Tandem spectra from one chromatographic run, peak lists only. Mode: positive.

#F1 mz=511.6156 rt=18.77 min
432.2239 (31), 464.8596 (30), 472.3736 (69), 475.1061 (35), 484.8174 (31), 485.5602 (41), 488.1400 (29), 488.8228 (32), 489.3320 (33), 489.7369 (63), 490.7451 (30), 491.5438 (44), 491.9900 (28), 492.8926 (91), 493.4940 (53), 494.2008 (100), 494.9165 (29), 495.4810 (35), 496.3900 (51), 500.6577 (27), 503.2563 (32), 506.7268 (27)

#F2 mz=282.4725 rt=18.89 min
107.1192 (17), 109.1365 (6), 114.0508 (8), 121.1165 (14), 128.0218 (6), 135.0536 (14), 139.1288 (6), 142.1145 (7), 149.1346 (12), 151.1524 (15), 163.1363 (17), 165.0277 (8), 181.0627 (8), 184.1399 (5), 198.2052 (5), 247.1956 (100), 248.1560 (10), 253.1788 (5), 259.9065 (17), 263.2063 (21), 265.1735 (97), 266.2625 (14)

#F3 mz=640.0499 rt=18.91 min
196.0569 (66), 197.0846 (7), 214.0832 (21), 427.1785 (35), 524.1476 (8), 527.2822 (21), 533.2195 (6), 535.1259 (7), 548.8812 (10), 549.8083 (7), 588.5983 (10), 594.7072 (9), 599.0046 (9), 603.2341 (8), 609.2014 (7), 612.2234 (14), 616.0278 (8), 620.2968 (7), 621.2612 (100), 622.2485 (42), 623.6781 (7), 638.1732 (10)

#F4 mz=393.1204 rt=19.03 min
149.0049 (23), 249.0181 (21), 251.1554 (35), 265.0333 (21), 267.0906 (30), 268.1145 (100), 269.0983 (53), 270.1959 (22), 278.9281 (27), 279.1760 (27), 309.0847 (20), 322.2618 (20), 322.9642 (24), 332.0566 (20), 333.0973 (28), 335.0381 (33), 335.2275 (25), 348.0157 (20), 374.1292 (22), 375.1927 (22), 376.2687 (43), 380.1942 (24)

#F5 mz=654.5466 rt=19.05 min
196.1147 (100), 197.0307 (16), 200.1614 (21), 210.0870 (56), 210.2303 (18), 211.1197 (47), 214.1046 (36), 228.0661 (46), 232.0145 (13), 314.2407 (19), 415.3349 (13), 428.2256 (39), 441.1543 (15), 442.0562 (20), 445.1765 (18), 527.2487 (26), 541.2380 (15), 609.8970 (16), 625.8972 (15), 626.2380 (16), 629.9276 (25), 638.1165 (15)

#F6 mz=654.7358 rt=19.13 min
186.0894 (8), 196.0839 (64), 196.9516 (18), 210.0785 (100), 214.0491 (52), 228.1698 (22), 296.0536 (14), 328.0848 (18), 427.1399 (11), 440.8994 (17), 441.2575 (26), 442.2183 (11), 456.2099 (9), 494.3343 (14), 527.2048 (14), 528.1953 (28), 541.1903 (60), 543.4297 (11), 608.1172 (14), 615.9857 (14), 626.1156 (38), 627.4167 (15)

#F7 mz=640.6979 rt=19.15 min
196.1014 (100), 197.0641 (27), 214.1104 (62), 314.1779 (8), 427.1970 (22), 427.3987 (6), 428.2722 (9), 491.0537 (8), 513.3838 (11), 513.8664 (6), 527.2700 (25), 528.1541 (7), 546.6470 (7), 590.3030 (6), 610.8075 (6), 612.0607 (7), 612.3214 (8), 613.2640 (6), 622.2931 (10), 622.4654 (5), 629.6158 (5), 634.9593 (7)

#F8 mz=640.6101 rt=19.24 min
186.1489 (6), 186.9591 (4), 196.0878 (100), 196.2047 (15), 197.1424 (23), 214.0826 (64), 414.2111 (4), 427.1841 (22), 435.1538 (6), 444.8191 (7), 513.5531 (5), 516.2094 (7), 527.2073 (68), 528.1976 (13), 543.7734 (5), 548.8031 (5), 552.8655 (5), 610.7723 (9), 613.0844 (4), 613.4372 (6), 618.6782 (4), 638.1158 (5)

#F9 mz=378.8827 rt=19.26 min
116.9905 (22), 157.0566 (47), 159.0704 (78), 171.1264 (48), 171.9905 (23), 185.1460 (25), 215.1626 (43), 226.1910 (22), 239.1812 (42), 241.1452 (21), 252.1298 (23), 253.2116 (75), 271.2686 (25), 281.1854 (39), 290.0506 (26), 295.1292 (53), 296.1936 (30), 309.1951 (100), 320.0348 (39), 323.1557 (21), 334.0198 (23), 357.1381 (27)

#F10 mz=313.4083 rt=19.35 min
112.1154 (26), 125.1176 (19), 137.0530 (21), 141.0842 (44), 165.1828 (79), 217.1990 (37), 219.1208 (43), 222.8969 (21), 227.0165 (18), 228.2087 (22), 239.7723 (30), 253.1832 (47), 253.7410 (22), 257.0503 (59), 267.1628 (66), 275.1468 (22), 277.0225 (52), 294.1599 (27), 295.2327 (50), 296.3525 (100), 296.9468 (97), 311.8953 (29)

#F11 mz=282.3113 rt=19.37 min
109.1418 (17), 135.2334 (20), 163.1157 (100), 177.1354 (5)

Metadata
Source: Fungi
Mass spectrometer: amaZon X
Preparation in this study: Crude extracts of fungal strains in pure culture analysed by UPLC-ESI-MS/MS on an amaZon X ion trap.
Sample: setting: root endosphere isolate; material: crude extract of pure fungal culture; method: UPLC-ESI-MS/MS, amaZon X
Data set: Metabolomics-based chemotaxonomy of root endophytic fungi - UPLC-ESI-MS/MS dataset
Keywords: Endophytes, Fungi
